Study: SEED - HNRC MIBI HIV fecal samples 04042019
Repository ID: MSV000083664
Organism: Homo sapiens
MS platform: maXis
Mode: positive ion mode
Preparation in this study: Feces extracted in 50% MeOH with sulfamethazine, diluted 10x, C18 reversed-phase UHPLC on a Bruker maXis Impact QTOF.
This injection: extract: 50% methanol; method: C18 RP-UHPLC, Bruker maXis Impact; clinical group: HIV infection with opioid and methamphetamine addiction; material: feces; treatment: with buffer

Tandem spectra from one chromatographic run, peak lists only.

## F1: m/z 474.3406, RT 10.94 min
strong (>30%): 474.339
medium (5-30%): 80.948 90.977 208.044 209.047 471.327
weak (<5%): 132.984 226.955

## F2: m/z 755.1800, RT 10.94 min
strong (>30%): 755.183
medium (5-30%): 216.921 226.951

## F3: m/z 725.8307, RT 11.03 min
strong (>30%): 685.437 686.441 725.829
medium (5-30%): 158.965 216.923 226.949 389.267 687.439 706.482 722.470

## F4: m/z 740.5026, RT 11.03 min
strong (>30%): 740.507
medium (5-30%): 216.920 226.952

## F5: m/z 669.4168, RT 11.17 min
strong (>30%): 669.419
medium (5-30%): 90.979 158.962 216.924 226.953 666.950 667.188 667.376 667.437 667.557

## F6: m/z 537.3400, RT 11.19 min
strong (>30%): 537.339
medium (5-30%): 282.280
weak (<5%): 129.985 184.986 216.923 281.294 283.286 299.302 363.786

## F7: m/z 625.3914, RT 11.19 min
strong (>30%): 622.028
medium (5-30%): 540.005 623.030 625.392
weak (<5%): 226.950 331.954 393.965 455.988 477.994 558.016

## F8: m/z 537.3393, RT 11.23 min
strong (>30%): 282.279 537.341
medium (5-30%): 281.297
weak (<5%): 283.277

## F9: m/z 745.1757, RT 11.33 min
strong (>30%): 745.174
medium (5-30%): 216.920 226.949 409.266 559.514
weak (<5%): 158.963 438.288 467.811 612.915

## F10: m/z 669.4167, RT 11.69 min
strong (>30%): 669.419
medium (5-30%): 90.977 158.963 226.950

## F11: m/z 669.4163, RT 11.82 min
strong (>30%): 669.421
medium (5-30%): 158.962 226.951 666.440
